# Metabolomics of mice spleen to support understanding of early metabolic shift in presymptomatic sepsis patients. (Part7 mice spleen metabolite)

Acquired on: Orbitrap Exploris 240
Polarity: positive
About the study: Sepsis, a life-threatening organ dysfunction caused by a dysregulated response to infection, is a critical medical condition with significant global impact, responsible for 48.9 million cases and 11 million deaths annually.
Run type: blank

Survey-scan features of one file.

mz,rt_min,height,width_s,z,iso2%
220.935,12.78,7.0e4,9,-,-
119.086,12.78,6.1e4,12,-,-
549.507,12.78,5.4e4,5,-,-
255.158,12.79,8.3e4,92,-,-
114.055,12.79,7.8e4,15,-,-
131.070,12.79,7.4e4,13,-,-
207.159,12.79,7.0e4,11,-,-
538.519,12.79,6.5e4,14,-,-
190.988,12.79,6.3e4,6,-,-
285.221,12.80,1.1e5,7,-,-
136.990,12.80,7.5e4,18,-,-
113.096,12.80,7.4e4,55,-,-
350.327,12.80,7.2e4,9,-,-
279.232,12.80,6.9e4,13,-,-
422.311,12.80,6.6e4,12,-,-
431.777,12.80,6.1e4,5,-,-
600.698,12.81,7.5e4,28,-,-
282.204,12.81,6.6e4,8,-,-
470.812,12.81,6.3e4,13,-,-
183.174,12.82,6.1e4,6,-,-
540.447,12.83,4.3e5,13,1,-
521.829,12.84,8.1e4,10,-,-
309.241,12.84,6.6e4,13,-,-
625.588,12.84,5.9e4,11,-,-
129.048,12.84,5.4e4,9,-,-
330.009,12.84,5.4e4,9,-,-
494.173,12.86,1.0e5,5,-,-
573.359,12.86,7.5e4,7,-,-
365.303,12.86,5.2e4,6,-,-
98.079,12.87,9.0e4,121,-,-
125.032,12.87,8.1e4,62,-,-
496.421,12.88,4.0e5,13,1,-
445.120,12.88,1.1e5,5,-,-
197.154,12.88,7.2e4,14,-,-
153.127,12.88,6.9e4,15,-,-
291.195,12.88,5.7e4,11,-,-
187.096,12.88,5.5e4,9,-,-
121.954,12.88,5.1e4,8,-,-
195.101,12.89,7.6e4,4,-,-
716.552,12.89,7.1e4,7,-,-
237.185,12.89,6.6e4,9,-,-
139.075,12.90,7.9e4,82,-,-
103.050,12.90,7.2e4,81,-,-
469.329,12.90,6.0e4,16,-,-
246.178,12.91,7.3e4,34,-,-
402.358,12.91,5.9e4,3,-,-
522.597,12.92,7.5e4,33,-,-
193.122,12.92,7.4e4,9,-,-
287.269,12.92,5.3e4,6,-,-
304.261,12.93,3.1e5,7,-,-
287.149,12.93,6.8e4,47,-,-
246.862,12.93,6.4e4,10,-,-
350.327,12.93,6.1e4,8,-,-
319.284,12.93,6.1e4,3,-,-
631.392,12.93,5.9e4,5,-,-
158.118,12.93,5.7e4,5,-,-
532.711,12.93,5.3e4,8,-,-
452.394,12.94,3.3e5,13,1,-
408.368,12.94,1.8e5,12,-,-
672.526,12.94,1.1e5,7,-,-
154.123,12.94,7.1e4,9,-,-
385.638,12.94,7.1e4,5,-,-
193.970,12.94,6.9e4,6,-,-
156.102,12.94,5.5e4,5,-,-
337.272,12.96,7.7e4,67,-,-
521.773,12.96,7.4e4,28,-,-
380.337,12.96,7.3e4,32,-,-
168.102,12.96,6.9e4,11,-,-
391.342,12.96,6.6e4,6,-,-
163.075,12.97,8.5e4,67,-,-
245.051,12.97,7.1e4,8,-,-
200.165,12.97,6.3e4,5,-,-
313.178,12.97,5.9e4,6,-,-
220.935,12.97,5.6e4,11,-,-
394.352,12.98,7.1e4,18,-,-
207.159,12.98,7.0e4,12,-,-
503.799,12.98,6.4e4,5,-,-
440.268,12.98,6.3e4,5,-,-
469.295,12.99,7.2e4,19,-,-
181.987,12.99,7.0e4,16,-,-
267.268,12.99,6.6e4,5,-,-
136.990,13.00,7.4e4,16,-,-
197.117,13.00,7.0e4,20,-,-
127.075,13.00,6.9e4,20,-,-
624.236,13.00,6.9e4,44,-,-
364.342,13.00,6.8e4,5,-,-
193.159,13.00,6.8e4,7,-,-
114.066,13.00,6.7e4,17,-,-
628.499,13.01,1.6e5,7,-,-
89.071,13.01,9.5e4,70,-,-
127.112,13.01,7.6e4,7,-,-
148.977,13.01,5.4e4,7,-,-
239.237,13.02,1.7e5,7,-,-
374.307,13.02,1.2e5,5,-,-
388.323,13.02,9.3e4,4,-,-
653.406,13.02,8.5e4,4,-,-
144.983,13.02,8.1e4,116,-,-
716.438,13.02,6.6e4,5,-,-
230.183,13.02,5.9e4,8,-,-
760.463,13.02,5.7e4,10,-,-
